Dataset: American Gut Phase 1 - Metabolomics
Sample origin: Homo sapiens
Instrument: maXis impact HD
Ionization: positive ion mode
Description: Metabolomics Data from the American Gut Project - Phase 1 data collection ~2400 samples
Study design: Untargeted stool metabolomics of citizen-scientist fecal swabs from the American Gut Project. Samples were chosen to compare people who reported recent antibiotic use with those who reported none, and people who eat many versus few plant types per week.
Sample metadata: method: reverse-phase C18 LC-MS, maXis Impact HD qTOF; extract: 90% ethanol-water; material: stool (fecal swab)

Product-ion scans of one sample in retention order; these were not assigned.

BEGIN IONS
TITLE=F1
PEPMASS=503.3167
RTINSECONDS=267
89.0571 16
121.0993 10
124.0833 15
194.1518 8
194.1687 8
199.1268 8
201.1311 7
230.2166 12
233.1381 12
299.0737 9
303.1034 8
307.0157 10
373.1455 8
385.1877 9
426.4943 12
426.7946 11
435.2635 8
441.1756 7
449.0317 12
485.3728 12
500.7802 10
503.3188 100
END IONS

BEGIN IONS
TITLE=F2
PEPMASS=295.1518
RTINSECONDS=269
91.0501 10
93.0711 8
122.0728 11
131.0869 12
133.0617 7
159.1150 12
179.0069 8
191.0859 7
211.8705 7
235.1326 32
259.2031 10
279.1421 7
289.1367 6
289.9601 8
293.1751 7
295.1540 100
END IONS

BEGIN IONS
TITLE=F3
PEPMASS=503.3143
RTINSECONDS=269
93.0693 54
107.0157 48
107.0844 58
124.0814 52
147.0328 48
157.0462 62
161.0944 54
174.0616 56
201.1278 48
207.0524 56
232.1321 58
233.1665 72
243.1201 56
254.1458 74
337.1639 50
385.1377 60
387.2289 68
439.1578 100
451.9993 62
453.2689 52
484.2426 62
501.1998 96
END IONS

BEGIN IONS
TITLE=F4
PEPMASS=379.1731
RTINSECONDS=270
84.0793 3
121.1051 3
131.0838 4
136.9774 4
139.0023 4
159.1207 5
167.0143 3
169.8015 3
193.0638 3
210.1171 4
213.1223 4
227.2024 5
234.9288 3
241.1782 7
244.0883 4
246.9286 4
250.2209 4
317.0457 4
319.1552 10
320.1475 4
321.1666 5
379.1736 100
END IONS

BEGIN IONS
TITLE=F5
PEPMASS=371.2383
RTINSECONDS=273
109.0695 11
131.0843 8
143.0841 9
165.0242 9
167.0256 7
168.0037 9
175.1122 7
195.0638 8
195.1064 7
237.1426 14
248.9149 9
251.1252 7
252.8439 9
266.9274 7
271.0081 7
297.9945 9
331.9466 8
338.9982 10
358.0243 13
362.1858 7
369.1837 12
371.2401 100
END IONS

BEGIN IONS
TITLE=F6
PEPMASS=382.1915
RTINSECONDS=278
107.0864 10
119.0712 9
121.0977 42
139.1107 9
149.0957 15
161.1352 19
171.9614 9
175.1474 10
197.1782 8
201.1297 8
216.8446 9
234.9483 8
239.1551 20
261.1442 56
288.0988 8
321.1663 100
322.1695 17
323.1596 13
340.1212 8
378.2111 14
380.2462 9
382.1917 80
END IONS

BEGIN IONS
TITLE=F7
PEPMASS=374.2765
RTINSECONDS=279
79.0539 4
121.0996 10
131.0804 5
142.0816 5
145.1054 5
147.1110 5
161.1309 12
167.0840 5
179.1437 5
199.1456 11
225.1669 6
227.1486 6
227.1754 8
239.1623 5
239.1812 5
240.0456 7
247.1655 5
255.1886 5
299.1925 6
319.2421 6
355.2625 100
356.2688 15
END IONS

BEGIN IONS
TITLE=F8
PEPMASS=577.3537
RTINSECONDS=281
89.0606 16
153.0606 6
168.1068 6
177.1115 15
182.9444 7
190.1215 5
209.0364 6
221.1400 10
243.1202 6
257.0448 5
293.0261 6
297.9100 5
379.2638 6
401.2391 6
451.1590 6
498.7438 5
505.3286 28
506.3360 9
538.8519 7
575.3420 9
575.3745 7
577.3557 100
END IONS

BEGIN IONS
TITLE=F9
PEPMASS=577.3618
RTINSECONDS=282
80.0545 24
124.0800 29
131.0855 28
133.0836 35
151.1099 26
161.1307 28
177.1037 24
209.1395 24
231.0770 23
239.1474 23
249.0088 36
277.1790 25
309.1889 24
333.1435 20
354.6822 27
448.1013 23
472.2494 24
505.3309 100
506.3263 22
534.3036 23
561.1929 23
574.3290 29
END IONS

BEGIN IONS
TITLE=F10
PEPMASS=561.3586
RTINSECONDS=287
117.0764 7
184.0746 8
201.0769 7
208.7555 6
221.1325 12
230.0781 7
263.1577 7
266.8251 9
275.8417 6
295.0139 7
302.9912 7
303.1437 8
407.0539 7
431.2226 8
439.1222 6
465.7906 6
471.1548 7
476.5460 8
487.0788 6
529.4758 8
559.2844 7
561.3561 100
END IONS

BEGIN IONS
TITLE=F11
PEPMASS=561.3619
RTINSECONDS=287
88.0463 8
89.0574 6
133.0818 8
146.0947 8
164.1043 7
171.0103 6
195.1198 6
199.1290 7
208.0358 8
216.9204 6
238.9986 6
271.1506 6
319.1649 6
343.1282 7
482.3673 6
487.0685 7
513.2462 7
544.9270 6
558.2960 6
559.2068 7
559.2953 8
561.3615 100
END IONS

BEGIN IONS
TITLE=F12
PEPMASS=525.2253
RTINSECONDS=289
133.0989 8
145.0953 12
160.1132 9
187.1501 11
203.1434 13
215.1227 10
229.1569 8
240.9262 8
241.9969 10
257.0426 9
323.1965 10
343.1455 8
377.1438 9
405.1913 25
407.2062 10
464.9759 10
467.2367 10
467.2800 10
499.5898 9
507.1470 12
520.9080 11
525.2287 100
END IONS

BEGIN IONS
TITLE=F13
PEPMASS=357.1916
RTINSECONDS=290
109.0630 36
133.1002 60
142.0750 43
164.9798 50
185.0280 36
221.1566 48
221.1943 45
251.8860 34
253.0201 29
265.1310 40
295.1817 41
355.2092 48
355.2489 100
END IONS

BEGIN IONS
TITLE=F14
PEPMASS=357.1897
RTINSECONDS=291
81.0684 8
85.0497 8
95.0809 7
153.1248 6
161.1344 8
163.0733 6
179.1439 9
187.0530 6
190.0009 7
207.0647 7
211.0394 5
231.0843 11
250.1756 6
257.8776 8
268.9575 6
274.2202 7
314.1739 12
323.2102 8
323.2563 9
326.0214 7
355.2522 6
357.1884 100
END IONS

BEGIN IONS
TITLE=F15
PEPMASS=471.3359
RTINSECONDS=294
89.0588 4
171.1378 100
172.1417 7
453.3027 19
469.1960 4
END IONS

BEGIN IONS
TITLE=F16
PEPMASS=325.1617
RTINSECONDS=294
82.0724 7
89.0581 10
98.9839 7
123.0778 5
123.1135 16
147.1156 8
149.1306 10
191.1029 7
205.1531 8
221.1212 8
222.1213 5
231.0181 8
249.1785 8
264.1613 12
265.1400 12
266.1437 7
290.8257 6
296.2870 7
323.1325 8
323.1701 12
325.1651 100
END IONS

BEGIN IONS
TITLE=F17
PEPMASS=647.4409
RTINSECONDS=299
89.0574 11
133.0853 7
171.1377 100
172.1435 11
177.1139 4
629.4086 6
647.4418 20
END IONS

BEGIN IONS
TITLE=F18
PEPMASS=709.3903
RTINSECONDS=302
81.0675 89
121.0965 55
146.1108 66
209.1301 85
235.1428 64
269.1550 100
290.1400 64
313.1776 66
348.2492 60
351.1550 85
380.2040 72
405.1658 62
414.2642 70
432.1947 68
533.3859 70
581.3013 79
615.3728 68
631.3702 89
651.3793 62
701.2672 62
707.2418 60
707.4240 68
END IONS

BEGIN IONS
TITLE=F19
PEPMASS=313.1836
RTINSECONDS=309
85.0978 16
91.0528 46
92.0562 11
112.0804 9
121.0985 11
159.0098 11
159.1157 8
185.0252 9
186.0291 8
199.0428 14
213.0534 9
231.2142 10
265.8976 9
279.0648 10
283.3562 11
295.2192 11
296.1805 13
307.9075 11
311.1425 8
311.1741 9
311.2191 9
313.1842 100
END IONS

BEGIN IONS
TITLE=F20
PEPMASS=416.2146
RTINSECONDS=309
119.0848 100
120.0882 8
135.0816 11
147.0631 3
416.2189 5
END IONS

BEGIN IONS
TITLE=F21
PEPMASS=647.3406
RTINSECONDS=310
89.0550 15
133.0837 19
157.1040 12
177.1132 17
185.1289 13
199.1742 8
225.0049 12
226.1666 9
265.1804 8
270.8418 10
283.1837 8
332.1344 11
335.1660 100
336.1739 20
339.2564 9
351.2217 8
353.1742 12
513.3193 9
523.2534 9
525.2997 10
626.3376 9
627.2775 12
END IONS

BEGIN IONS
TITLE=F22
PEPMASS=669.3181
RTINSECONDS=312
87.0419 8
89.0631 7
129.0448 7
185.0228 6
224.1213 6
231.1582 8
254.1442 6
259.1239 7
282.0938 6
311.2471 8
343.1392 7
357.1483 100
357.2156 13
358.1462 16
359.1423 7
409.2380 7
427.2659 6
489.3379 12
490.2414 6
571.3369 11
589.3508 6
644.7856 6
END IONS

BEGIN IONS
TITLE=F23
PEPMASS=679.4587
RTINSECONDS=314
89.0570 3
109.1014 3
129.0700 3
146.0951 3
198.1250 2
199.0537 4
222.1552 3
223.0807 3
317.2192 3
335.1699 4
357.1422 3
401.3114 2
405.1661 2
529.9151 3
557.8478 2
559.2714 5
580.8262 2
583.3628 2
608.8380 3
664.6221 3
677.3069 2
679.4596 100
END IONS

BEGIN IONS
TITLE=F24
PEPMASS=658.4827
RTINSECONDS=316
95.0847 8
117.0893 100
118.0928 18
129.0679 9
175.1310 94
176.1393 10
206.7822 11
233.1741 32
234.1755 16
269.1754 8
291.2164 33
293.1628 8
320.1853 11
321.7113 12
331.2453 9
335.7898 9
343.1376 9
368.2408 8
557.3298 9
622.6558 9
642.8766 10
655.3344 9
END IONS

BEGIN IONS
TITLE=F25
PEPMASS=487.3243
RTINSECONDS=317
89.0586 9
99.9616 10
105.0676 12
117.0689 9
131.0827 9
133.0993 15
135.1178 12
163.0712 9
173.1313 16
201.0333 15
258.9973 11
281.9922 10
291.1957 12
307.1895 21
313.2729 10
401.1644 13
413.2500 21
419.1728 14
426.1379 16
427.2258 12
445.1446 14
487.3235 100
END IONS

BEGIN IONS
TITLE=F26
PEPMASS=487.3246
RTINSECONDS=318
79.0541 6
145.1053 7
154.9357 6
159.1149 12
187.1452 13
203.0502 7
207.0279 6
215.1821 7
231.1827 14
247.1691 16
248.1779 9
249.1830 7
289.1843 7
293.2148 12
353.2304 6
365.1404 9
402.1667 9
424.2502 9
426.1398 13
437.1882 7
442.1965 16
487.3219 100
END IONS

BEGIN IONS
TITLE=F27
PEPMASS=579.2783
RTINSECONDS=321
89.0584 20
107.0833 8
130.0806 9
133.0820 14
145.1031 8
149.0951 10
149.1366 8
159.1223 12
199.1553 15
215.1403 8
265.1659 14
346.2093 8
399.2140 11
439.2686 9
459.2379 13
460.2552 12
519.2537 12
520.2828 9
521.2708 9
568.8441 8
573.3744 8
579.2851 100
END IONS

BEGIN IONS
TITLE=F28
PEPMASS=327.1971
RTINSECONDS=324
85.1011 11
113.1300 7
115.0536 7
124.1217 11
131.0803 11
137.0941 9
149.1324 11
171.0132 17
189.1669 9
191.0903 8
207.1236 11
217.1646 8
266.1796 9
267.1858 9
271.1378 8
280.2686 10
285.0755 12
293.2090 8
309.1949 7
325.1465 13
325.2124 12
327.1978 100
END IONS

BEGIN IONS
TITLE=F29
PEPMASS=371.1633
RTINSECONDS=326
80.9557 10
91.0535 9
123.0111 6
169.0333 6
191.0638 13
199.0390 5
226.9150 6
253.1403 7
260.0635 6
273.1862 8
281.0544 6
328.2056 5
329.1878 6
338.1702 7
339.2565 9
343.1675 5
345.1899 5
346.2175 16
347.1881 6
348.2074 9
355.9439 6
371.1646 100
END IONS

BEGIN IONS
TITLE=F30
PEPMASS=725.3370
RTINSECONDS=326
95.0855 18
117.0698 12
157.1017 12
167.7923 15
169.0997 16
285.1860 16
345.1985 16
357.1366 11
412.7255 14
485.2544 24
547.2416 20
547.3556 14
605.2904 14
645.3206 16
646.3123 14
665.3085 24
666.3063 14
667.3165 22
668.3033 18
723.3120 13
723.3865 18
725.3434 100
END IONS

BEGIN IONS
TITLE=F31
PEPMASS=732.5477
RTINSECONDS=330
89.0579 17
102.0662 19
117.0898 44
131.0698 95
133.1022 17
146.0894 17
165.0860 18
165.1405 17
175.1365 39
189.0958 17
242.1464 18
338.7093 18
371.1753 24
433.2604 18
568.7020 21
672.2037 19
724.6343 22
729.3125 30
729.4333 19
729.5011 17
730.5074 22
732.5541 100
END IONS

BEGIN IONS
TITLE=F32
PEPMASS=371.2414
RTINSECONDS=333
119.0827 1
121.0634 2
167.1441 1
170.1957 1
177.1648 1
179.0843 1
183.1175 1
189.1236 1
189.1641 1
203.1446 2
215.1445 1
222.8791 1
249.2312 1
319.2921 1
328.2089 1
329.1606 1
335.1918 1
345.2109 1
347.2043 1
353.2634 2
369.2771 1
371.2396 100
END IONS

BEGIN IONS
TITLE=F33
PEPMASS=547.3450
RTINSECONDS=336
89.0581 1
109.0998 1
189.0695 1
189.1693 1
199.1643 1
200.1774 1
201.1725 1
238.0919 1
255.1364 1
260.8694 1
297.0149 1
309.2139 1
349.1807 1
359.1145 1
359.2505 1
477.2435 1
481.0165 1
544.3970 1
545.1928 1
545.3638 10
547.3458 100
END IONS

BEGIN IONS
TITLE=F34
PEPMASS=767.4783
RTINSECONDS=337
117.0001 5
133.0821 5
159.0811 4
177.1115 6
185.1347 4
241.1928 4
270.1402 6
332.1947 4
365.1396 4
377.2546 6
435.1598 4
489.3166 5
566.1555 5
709.3453 6
725.9216 5
740.6554 5
747.2899 4
749.3154 4
763.4401 5
763.5172 5
764.9665 5
767.4812 100
END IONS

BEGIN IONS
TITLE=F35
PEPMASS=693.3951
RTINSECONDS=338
89.0586 9
115.0746 4
133.0869 6
178.1217 4
183.1345 4
294.8483 4
323.1195 4
349.1860 9
350.1804 6
351.1888 7
363.1982 6
364.1899 7
371.1700 23
372.1655 6
410.2391 4
457.4749 5
472.3492 4
566.3217 4
635.3886 6
636.3925 6
691.4013 7
693.4045 100
END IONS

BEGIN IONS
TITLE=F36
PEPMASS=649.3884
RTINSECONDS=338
80.0565 40
110.1126 43
130.0804 52
131.0788 36
136.9969 45
159.1365 45
171.1153 52
177.1151 37
179.0996 37
185.0320 49
191.1082 37
227.1794 100
245.2286 45
275.1691 42
327.1931 66
345.2104 71
347.2230 70
371.1595 40
526.3046 43
527.3052 46
533.2987 58
591.3583 72
END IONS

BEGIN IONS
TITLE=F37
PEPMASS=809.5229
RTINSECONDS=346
131.0733 11
132.0882 9
177.1140 14
181.0851 9
209.1325 11
235.9760 9
257.1823 10
316.1382 12
331.1655 10
340.2224 9
489.3696 9
513.3056 10
631.3107 11
691.3142 9
719.8416 10
737.5078 37
738.5151 15
751.3567 15
767.3622 13
789.7609 10
807.3397 9
809.5258 100
END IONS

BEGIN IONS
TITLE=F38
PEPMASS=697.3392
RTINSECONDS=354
126.0369 9
131.0828 7
237.7739 6
397.1886 6
397.2346 7
455.2796 6
457.2674 8
457.2910 7
517.2811 7
566.3319 5
575.3161 11
577.2905 9
578.2976 9
605.4207 7
635.3376 18
636.3359 5
637.3282 21
638.3320 7
693.8292 5
694.4155 7
695.3641 56
697.3444 100
END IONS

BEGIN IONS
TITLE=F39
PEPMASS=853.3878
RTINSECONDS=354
103.0378 11
117.0965 15
125.0972 11
145.0997 13
163.1482 11
171.1175 15
200.1508 14
211.1475 11
385.1776 11
494.2809 11
512.2657 11
634.3661 17
671.3026 11
673.3261 12
685.4058 12
773.3784 10
792.3204 11
793.3678 29
849.4091 14
850.4742 12
851.3872 13
853.3767 100
END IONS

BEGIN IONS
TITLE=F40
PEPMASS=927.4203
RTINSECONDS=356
187.1427 8
235.1460 11
249.1577 9
507.2767 10
537.2747 8
567.3057 8
687.3332 10
745.3672 14
746.3846 10
748.3578 10
807.3870 12
807.8303 8
865.4150 18
865.4592 11
867.3987 15
867.4285 17
868.3992 11
923.4016 14
924.5676 8
925.4382 80
925.5217 10
927.4248 100
END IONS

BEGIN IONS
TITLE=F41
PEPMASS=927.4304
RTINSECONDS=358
161.1342 9
169.1052 15
229.1561 9
305.2305 11
307.1609 12
485.2942 8
505.2853 11
566.3200 9
625.3170 11
626.3434 8
627.3309 9
685.3353 8
687.3376 13
745.3739 8
747.3675 9
858.4934 8
865.4232 14
866.3783 12
867.3847 22
923.4262 12
925.4418 100
927.4224 77
END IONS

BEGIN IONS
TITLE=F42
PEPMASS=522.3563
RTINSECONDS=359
133.0838 14
139.9978 12
146.0899 14
147.1176 19
184.0751 90
185.0819 19
203.1789 100
204.1805 19
243.1485 14
282.1818 17
308.9222 15
321.2308 15
343.2209 38
345.2352 12
403.2506 40
442.7605 12
443.2623 18
463.2676 48
465.2505 25
499.2110 18
505.3091 14
522.3491 88
END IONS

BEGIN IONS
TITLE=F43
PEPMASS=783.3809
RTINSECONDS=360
89.0575 6
146.0938 5
221.1413 6
247.2123 6
276.1699 7
279.2144 8
280.1974 6
423.2477 12
431.1497 6
482.2759 6
541.3201 7
543.2920 6
721.3930 13
723.3650 34
724.3809 12
725.3898 8
727.4034 5
753.4423 6
779.3823 11
780.3759 13
781.3977 76
783.3808 100
END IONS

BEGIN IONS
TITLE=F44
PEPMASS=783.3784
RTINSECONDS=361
124.0830 6
143.0828 9
147.1187 6
177.1059 6
437.3080 6
481.2844 8
483.2913 6
541.3082 7
543.2996 7
599.3188 7
603.3307 13
661.3633 14
663.3299 28
721.3810 13
722.3879 7
723.3563 21
724.3582 20
724.7661 7
741.4649 6
780.3867 9
781.4013 100
783.3820 62
END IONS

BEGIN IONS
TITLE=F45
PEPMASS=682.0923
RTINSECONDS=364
85.0966 15
87.0423 25
89.0576 34
133.0854 100
144.0794 44
177.1118 41
188.1036 16
199.1277 19
221.1392 36
247.2037 22
311.2090 16
317.2477 24
363.1818 15
435.2112 18
495.2570 20
634.0521 18
676.7453 16
679.4481 18
680.0998 32
680.3519 15
680.4266 71
682.0835 64
END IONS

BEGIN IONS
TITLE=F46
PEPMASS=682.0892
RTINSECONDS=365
85.0992 16
89.0572 90
102.0667 31
117.0935 16
124.0806 22
127.1457 23
133.0855 100
144.0735 15
177.1122 65
188.1017 15
221.1396 32
243.1477 17
247.2056 49
291.2340 30
451.2315 15
495.2578 30
674.4346 20
676.7388 23
679.4392 18
680.0975 48
680.4301 54
682.0880 74
END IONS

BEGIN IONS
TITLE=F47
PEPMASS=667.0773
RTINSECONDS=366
89.0577 60
121.0659 19
124.0792 15
133.0857 95
144.0778 26
166.0915 33
177.1120 55
188.1029 23
221.1395 30
232.1315 23
247.2060 27
254.1446 16
291.2307 32
309.1936 15
333.2156 22
407.2027 16
451.2303 24
495.2492 25
660.0750 14
661.7302 18
665.4226 46
667.0763 100
END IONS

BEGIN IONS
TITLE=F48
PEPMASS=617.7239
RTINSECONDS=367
85.0997 35
87.0418 21
89.0585 88
102.0668 26
121.0646 36
127.1469 17
133.0847 100
144.0769 20
146.0942 17
155.0983 21
165.0924 20
166.0914 17
177.1120 79
221.1385 33
247.2042 28
265.1635 19
291.2298 23
333.2171 19
393.9688 19
407.2056 18
475.9896 16
540.0011 34
END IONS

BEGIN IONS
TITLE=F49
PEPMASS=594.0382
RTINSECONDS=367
85.0994 34
89.0584 96
121.0645 36
124.0795 24
131.0699 27
133.0847 100
165.0893 18
166.0900 24
177.1117 79
188.1050 34
209.1197 19
221.1379 27
232.1304 21
247.2069 31
265.1640 20
291.2321 25
407.2006 23
451.2306 27
586.3696 20
588.3549 19
592.0455 27
594.0297 44
END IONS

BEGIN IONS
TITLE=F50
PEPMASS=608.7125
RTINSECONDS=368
85.0991 16
87.0427 20
89.0585 90
121.0641 22
127.1472 22
133.0852 100
155.0971 19
166.0905 26
177.1118 62
188.1027 22
190.1194 15
210.1175 17
221.1418 29
232.1293 28
247.2088 20
291.2346 18
355.2291 17
451.2278 25
603.0347 15
606.7289 20
607.0582 21
608.7076 83
END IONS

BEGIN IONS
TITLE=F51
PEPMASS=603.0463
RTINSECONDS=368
85.0990 31
87.0433 23
89.0583 100
102.0675 16
121.0642 27
124.0799 32
127.1460 15
133.0850 97
146.0943 19
155.0991 18
165.0909 24
166.0897 22
168.1086 24
177.1116 70
199.1259 19
221.1384 27
243.1497 15
247.2065 20
254.1432 18
291.2312 21
451.2286 16
495.2534 17
END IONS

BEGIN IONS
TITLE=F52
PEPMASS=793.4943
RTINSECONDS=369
80.0532 6
87.0420 14
89.0582 44
102.0674 6
117.0894 7
121.0640 9
124.0803 7
133.0855 38
144.0775 9
146.0942 6
165.0931 8
175.0964 10
177.1128 26
221.1388 11
247.2060 17
291.2325 16
451.2388 6
495.2572 6
782.9946 6
789.5171 8
790.9980 100
791.4985 82
END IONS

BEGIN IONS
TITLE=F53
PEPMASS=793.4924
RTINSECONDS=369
85.0995 7
87.0427 9
89.0578 23
121.0638 8
131.0699 8
133.0859 47
144.0778 10
166.0899 9
177.1107 26
221.1398 13
227.2029 24
243.1518 8
247.2074 19
291.2309 11
309.1884 6
407.2018 10
451.2260 8
750.4288 6
782.4930 7
789.5280 7
790.9984 100
791.5029 94
END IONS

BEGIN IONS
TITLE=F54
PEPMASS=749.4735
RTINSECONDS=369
85.0994 9
87.0425 21
89.0585 38
121.0633 9
133.0856 56
144.0769 6
155.0972 7
177.1107 29
199.1248 8
221.1366 17
243.1519 13
247.2053 23
265.1689 13
291.2325 18
309.1917 7
407.2053 7
451.2304 8
495.2561 8
738.4603 9
738.9490 7
746.9753 100
747.4744 83
END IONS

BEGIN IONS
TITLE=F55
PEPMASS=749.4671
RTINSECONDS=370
85.0994 6
87.0426 7
89.0581 25
121.0643 6
124.0798 5
127.1471 5
131.0732 5
133.0850 38
177.1116 25
199.1265 9
221.1388 15
227.2020 22
243.1529 10
247.2060 12
265.1669 10
291.2317 11
309.1898 6
353.2136 5
738.4606 9
746.5256 14
746.9722 100
747.4747 82
END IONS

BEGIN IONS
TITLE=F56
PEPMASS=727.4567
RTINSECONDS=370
85.0990 8
87.0425 15
89.0582 46
121.0645 23
124.0804 12
133.0853 59
144.0767 10
155.0992 7
165.0905 11
177.1124 33
199.1235 10
221.1402 25
227.2007 53
243.1546 9
247.2083 24
265.1647 12
291.2325 15
451.2294 8
716.4454 9
716.9472 7
724.9609 100
725.4593 74
END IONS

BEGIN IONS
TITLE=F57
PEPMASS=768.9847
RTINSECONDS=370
87.0423 10
89.0585 46
117.0894 6
121.0645 11
131.0714 6
133.0851 54
144.0751 8
147.0816 6
149.0950 13
165.0897 6
177.1122 26
199.1243 8
209.1160 6
221.1373 12
227.2007 61
247.2040 21
291.2315 23
451.2274 9
760.4653 6
766.4988 23
767.0124 29
768.9861 100
END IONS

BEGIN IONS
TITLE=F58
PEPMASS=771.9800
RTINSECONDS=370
85.0993 6
87.0431 10
89.0580 38
121.0645 10
124.0803 5
133.0848 45
175.0989 7
177.1121 20
199.1251 5
221.1372 13
227.2005 100
228.2059 15
247.2065 16
265.1680 7
291.2302 14
292.2325 6
407.2072 7
451.2304 6
760.4804 6
768.9866 67
769.4883 73
769.9854 33
END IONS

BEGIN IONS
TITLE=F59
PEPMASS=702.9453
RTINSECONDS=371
85.0996 3
87.0427 7
89.0583 26
124.0797 4
133.0853 35
175.0956 4
177.1120 15
199.1245 3
221.1380 7
227.2008 100
228.2042 15
243.1491 4
247.2048 7
265.1647 4
291.2320 7
507.2723 4
685.4760 8
691.9551 5
694.4366 4
700.4721 9
700.9689 9
702.9453 39
END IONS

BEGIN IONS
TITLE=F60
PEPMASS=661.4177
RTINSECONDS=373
89.0586 10
133.0850 12
177.1121 7
221.1379 4
227.2006 100
228.2038 15
641.4482 8
658.4728 37
658.9205 10
659.4239 8
659.4785 18
659.9158 4
END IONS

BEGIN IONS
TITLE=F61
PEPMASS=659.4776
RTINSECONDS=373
89.0584 9
133.0846 9
177.1127 6
227.2009 100
228.2041 15
291.2324 3
641.4471 8
642.4510 4
659.4760 16
END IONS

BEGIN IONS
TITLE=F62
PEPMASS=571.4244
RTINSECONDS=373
89.0581 7
133.0848 8
177.1117 6
227.2007 100
228.2040 12
553.3945 17
554.3994 6
571.4233 13
END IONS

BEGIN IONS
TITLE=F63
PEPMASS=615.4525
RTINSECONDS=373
89.0583 8
133.0849 8
177.1124 6
227.2009 100
228.2042 17
597.4209 13
598.4294 4
615.4507 12
END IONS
